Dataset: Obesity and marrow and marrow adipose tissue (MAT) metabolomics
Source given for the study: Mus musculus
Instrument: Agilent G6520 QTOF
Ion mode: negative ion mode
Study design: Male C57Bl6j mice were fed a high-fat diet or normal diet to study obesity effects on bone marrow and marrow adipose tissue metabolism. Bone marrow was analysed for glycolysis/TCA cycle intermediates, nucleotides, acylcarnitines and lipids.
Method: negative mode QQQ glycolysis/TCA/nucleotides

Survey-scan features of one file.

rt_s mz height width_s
11 249.032 1.1e4 11
33 249.032 1.1e4 8
91 493.234 2.0e3 8
92 543.231 4.2e3 5
92 617.269 3.3e3 8
92 657.301 3.1e3 7
92 541.244 2.4e3 5
92 675.311 2.3e3 7
92 671.313 2.1e3 5
92 731.336 2.1e3 10
92 659.302 2.1e3 6
94 631.283 2.1e3 6
97 249.038 1.3e4 10
97 339.037 4.2e3 11
97 388.135 3.7e3 11
98 345.093 9.0e3 9
98 274.054 6.3e3 10
98 502.255 2.9e3 12
98 331.107 2.9e3 9
98 288.070 2.4e3 10
98 389.126 2.4e3 5
98 316.068 2.3e3 10
98 390.134 1.9e3 9
99 325.022 9.1e3 10
99 329.096 2.6e3 11
99 516.275 2.0e3 11
100 501.257 3.5e3 7
100 317.096 2.3e3 9
100 276.053 2.2e3 11
100 341.036 1.9e3 9
101 487.284 9.9e3 11
101 470.257 4.5e3 11
101 486.253 3.3e3 9
101 517.277 3.1e3 5
101 472.248 3.0e3 17
101 504.278 2.3e3 12
101 490.281 2.0e3 9
101 500.248 2.0e3 11
101 530.299 1.9e3 10
101 445.225 2.0e3 8
102 162.841 3.9e3 13
102 462.267 2.0e3 9
103 160.844 3.9e3 13
105 461.270 6.4e3 12
106 465.214 3.1e3 5
107 497.221 6.6e3 33
107 641.306 6.3e3 22
107 530.288 2.2e3 5
108 671.318 6.3e3 22
108 731.341 5.7e3 23
108 687.319 4.6e3 16
108 727.356 3.8e3 21
108 703.330 3.6e3 17
108 773.373 3.3e3 22
108 757.365 3.1e3 21
108 775.370 2.5e3 24
108 484.218 2.2e3 10
108 829.404 2.2e3 19
109 673.316 6.9e3 31
109 525.246 5.8e3 28
109 643.301 5.3e3 25
109 571.258 5.0e3 34
109 515.255 5.0e3 8
109 481.216 4.8e3 9
109 699.340 4.8e3 23
109 495.227 4.3e3 15
109 433.295 4.0e3 18
109 470.250 3.9e3 10
109 661.319 3.8e3 14
109 683.331 3.5e3 21
109 507.254 3.1e3 6
109 741.360 2.7e3 21
109 609.293 2.5e3 13
109 600.279 2.4e3 18
109 502.241 2.4e3 9
109 843.412 2.4e3 11
109 799.388 1.9e3 14
109 859.415 1.9e3 20
110 487.277 1.2e4 7
110 503.253 7.1e3 6
110 587.271 5.3e3 14
110 713.349 5.0e3 22
110 697.348 4.7e3 25
110 627.293 4.5e3 33
110 567.271 4.5e3 25
110 531.258 4.1e3 15
110 789.374 4.0e3 22
110 805.377 3.9e3 24
110 509.239 3.8e3 12
110 745.351 3.8e3 29
110 677.321 3.7e3 16
110 589.271 3.6e3 10
110 679.347 3.6e3 14
110 785.383 2.6e3 17
110 723.347 2.5e3 19
110 847.406 2.4e3 21
110 801.388 2.3e3 13
110 861.413 2.3e3 19
110 614.288 2.2e3 18
110 500.225 2.1e3 10
110 817.393 2.1e3 19
110 186.976 2.1e3 17
110 815.388 2.1e3 15
110 783.386 2.1e3 14
110 793.395 2.0e3 8
110 863.413 2.0e3 19
110 813.402 2.0e3 20
110 879.416 1.9e3 20
110 642.309 1.9e3 23
110 827.415 1.9e3 13
111 583.274 7.3e3 22
111 555.253 6.2e3 17
111 529.247 6.0e3 7
111 453.197 5.5e3 26
111 569.261 5.4e3 29
111 729.352 5.3e3 22
111 595.287 4.8e3 30
111 637.328 4.2e3 20
111 625.305 4.1e3 22
111 645.302 4.0e3 17
111 423.182 4.0e3 11
111 651.313 3.9e3 15
111 663.338 3.6e3 22
111 681.343 3.4e3 20
111 609.296 3.3e3 13
111 551.270 3.3e3 10
111 399.199 3.2e3 8
111 435.227 3.1e3 7
111 591.281 3.1e3 9
111 769.382 3.1e3 22
111 787.379 3.1e3 22
111 421.198 3.0e3 14
111 753.381 2.9e3 26
111 767.369 2.7e3 17
111 759.360 2.7e3 26
111 667.323 2.6e3 12
111 777.371 2.5e3 19
111 845.409 2.5e3 24
111 239.070 2.3e3 14
111 560.260 2.3e3 13
111 751.368 2.1e3 15
111 779.376 1.9e3 9
112 601.274 9.3e3 29
112 527.239 8.3e3 27
112 657.305 7.8e3 24
112 659.307 6.7e3 29
112 581.286 6.6e3 17
112 575.255 6.5e3 15
112 597.282 5.9e3 26
112 639.318 5.7e3 17
112 511.232 5.6e3 26
112 445.204 5.3e3 8
112 517.237 5.1e3 8
112 579.293 4.9e3 16
112 417.323 4.7e3 13
112 509.248 4.6e3 12
112 611.291 4.4e3 19
112 733.343 4.3e3 34
112 635.318 4.1e3 9
112 693.321 4.0e3 14
112 695.348 3.8e3 12
112 473.235 3.7e3 13
112 411.173 3.5e3 13
112 709.346 2.9e3 19
112 444.240 2.6e3 21
112 725.354 2.6e3 18
112 301.172 2.5e3 6
112 735.360 2.5e3 18
112 369.156 2.4e3 17
112 821.387 2.4e3 19
112 739.364 2.2e3 19
112 831.401 2.1e3 19
112 797.398 2.0e3 8
112 377.193 2.0e3 8
113 283.267 3.3e4 12
113 389.187 1.0e4 13
113 493.237 9.0e3 15
113 59.015 8.1e3 15
113 599.279 7.3e3 31
113 537.257 5.7e3 17
113 477.238 5.4e3 13
113 523.259 5.3e3 12
113 515.245 5.0e3 8
113 629.289 4.6e3 22
113 549.281 4.4e3 14
113 669.321 4.3e3 23
113 717.340 4.1e3 27
113 357.189 4.1e3 13
113 605.304 3.9e3 11
113 749.349 3.9e3 30
113 479.227 3.8e3 11
113 533.262 3.5e3 15
113 317.166 3.4e3 11
113 419.211 3.3e3 13
113 225.115 3.3e3 15
113 743.354 3.2e3 22
113 803.385 3.1e3 22
113 558.258 2.9e3 12
113 371.073 2.9e3 10
113 383.173 2.6e3 8
113 129.058 2.2e3 13
113 737.374 2.2e3 12
113 574.260 2.1e3 9
113 584.276 2.1e3 16
113 116.909 2.0e3 10
113 779.370 2.0e3 19
114 373.188 6.8e3 12
114 655.317 6.6e3 17
114 433.221 6.2e3 12
114 613.282 6.2e3 30
114 505.262 5.9e3 17
114 439.185 5.7e3 10
114 561.264 5.5e3 16
114 391.196 5.2e3 14
114 467.214 5.2e3 30
114 403.198 4.4e3 15
114 685.326 4.4e3 23
114 409.182 4.3e3 9
114 381.147 3.5e3 15
114 589.278 3.5e3 16
114 331.164 2.7e3 10
114 379.163 2.6e3 19
114 76.972 2.5e3 13
114 139.078 2.4e3 14
114 223.030 2.4e3 15
114 819.387 2.4e3 23
114 127.042 2.1e3 13
114 167.075 2.0e3 11
114 377.198 2.0e3 7
114 90.987 1.9e3 11
114 644.305 1.9e3 19
114 99.047 1.9e3 16
115 447.226 9.0e3 14
115 565.287 6.7e3 15
115 113.062 6.6e3 13
115 521.259 6.4e3 12
115 431.219 5.5e3 14
115 441.181 5.1e3 16
115 465.224 4.7e3 12
115 553.257 4.5e3 24
115 547.267 4.5e3 16
115 457.206 4.3e3 11
115 649.300 4.3e3 17
115 705.328 3.7e3 16
115 535.255 3.6e3 11
115 507.261 3.6e3 9
115 437.196 3.6e3 19
115 423.190 3.5e3 5
115 169.089 3.5e3 11
115 551.264 3.4e3 10
115 385.174 3.3e3 10
115 593.283 3.1e3 18
115 345.160 3.1e3 11
115 125.099 3.0e3 13
115 707.337 2.8e3 16
115 341.183 2.8e3 9
115 281.250 2.7e3 13
115 658.308 2.7e3 22
115 255.126 2.7e3 12
115 271.124 2.6e3 8
115 602.282 2.5e3 6
115 269.140 2.4e3 8
115 313.136 2.3e3 7
115 327.166 2.2e3 8
115 111.046 2.2e3 16
115 721.344 2.1e3 20
115 351.142 2.1e3 12
115 211.101 2.0e3 12
115 267.130 2.0e3 9
116 108.998 1.9e4 14
116 155.073 6.6e3 14
116 123.014 5.8e3 10
116 491.257 5.4e3 16
116 577.269 4.8e3 14
116 451.220 4.6e3 11
116 407.195 4.3e3 25
116 381.152 3.4e3 7
116 415.213 3.4e3 7
116 299.162 3.3e3 13
116 185.085 3.3e3 14
116 329.160 3.2e3 13
116 401.200 3.1e3 10
116 395.163 3.0e3 19
116 359.184 3.0e3 12
116 355.164 3.0e3 14
116 325.167 2.7e3 15
116 297.052 2.6e3 12
116 269.144 2.5e3 8
116 273.137 2.5e3 15
116 243.132 2.3e3 9
116 365.154 2.2e3 12
116 363.173 2.2e3 9
116 672.321 2.1e3 20
116 361.179 1.9e3 9
116 199.100 1.9e3 12
116 526.249 1.9e3 22
117 463.224 7.7e3 10
117 333.162 5.0e3 13
117 429.192 4.9e3 17
117 519.242 4.6e3 15
117 405.191 4.1e3 13
117 435.222 4.0e3 7
117 241.114 3.5e3 13
117 387.179 3.4e3 14
117 347.174 3.1e3 14
117 479.224 3.0e3 6
117 137.062 3.0e3 12
117 397.169 2.8e3 10
117 297.136 2.4e3 7
117 390.194 2.1e3 16
117 201.098 2.0e3 9
118 443.186 4.8e3 6
118 393.192 2.8e3 13
118 195.106 2.4e3 14
118 153.093 2.4e3 13
118 275.150 2.4e3 13
118 87.011 2.3e3 14
118 257.137 1.9e3 10
118 165.044 1.9e3 14
120 197.810 6.3e3 13
121 195.813 4.8e3 14
121 199.807 3.8e3 10
121 395.161 3.7e3 17
122 617.274 1.5e4 28
122 543.240 1.4e4 29
122 499.210 1.3e4 26
122 557.247 1.3e4 29
122 425.169 1.1e4 23
122 483.211 1.0e4 28
122 615.281 9.2e3 30
122 469.200 8.8e3 25
122 541.248 8.4e3 25
122 455.187 7.6e3 32
122 529.237 6.8e3 21
122 471.210 6.5e3 31
122 603.274 5.7e3 29
122 409.174 5.4e3 8
122 587.267 5.4e3 8
122 693.312 4.7e3 14
122 381.144 4.1e3 14
122 397.158 3.9e3 14
122 330.924 3.8e3 17
122 537.248 3.4e3 11
122 365.147 3.2e3 9
122 701.331 2.9e3 17
122 472.230 2.5e3 11
122 312.912 2.1e3 9
122 600.285 2.1e3 10
122 332.919 2.0e3 6
122 667.307 1.9e3 11
123 485.216 1.2e4 28
123 427.178 1.0e4 23
123 441.178 8.5e3 10
123 487.217 8.2e3 12
123 675.313 7.0e3 31
123 439.182 6.4e3 31
123 411.174 6.3e3 12
123 513.225 6.2e3 14
123 555.253 5.7e3 15
123 687.313 4.6e3 14
123 415.177 4.2e3 11
123 423.183 4.1e3 13
123 560.256 3.4e3 15
123 703.319 2.9e3 12
123 430.185 2.7e3 6
123 472.240 2.6e3 15
123 339.131 2.5e3 12
123 507.246 2.0e3 7
124 501.215 1.7e4 16
124 473.208 4.5e3 9
124 547.248 4.2e3 11
124 367.146 3.8e3 15
124 486.228 3.4e3 22
124 353.140 2.9e3 9
124 484.226 2.8e3 15
124 479.218 2.7e3 16
124 297.117 2.3e3 12
124 268.804 2.1e3 10
125 691.311 9.1e3 27
125 481.224 5.0e3 27
125 325.024 2.2e3 17
126 559.253 1.1e4 31
126 443.180 1.1e4 12
126 573.247 1.0e4 29
126 429.188 9.4e3 14
126 373.152 4.6e3 11
126 369.148 4.6e3 13
126 500.219 3.6e3 10
126 311.129 3.4e3 14
126 357.149 3.2e3 8
126 317.110 2.8e3 9
126 341.133 2.7e3 12
126 309.116 2.2e3 7
126 528.256 2.1e3 10
126 386.154 2.0e3 11
127 261.060 5.5e3 15
127 521.243 4.3e3 10
127 449.217 1.9e3 7
128 247.044 2.9e4 14
128 134.896 2.7e4 15
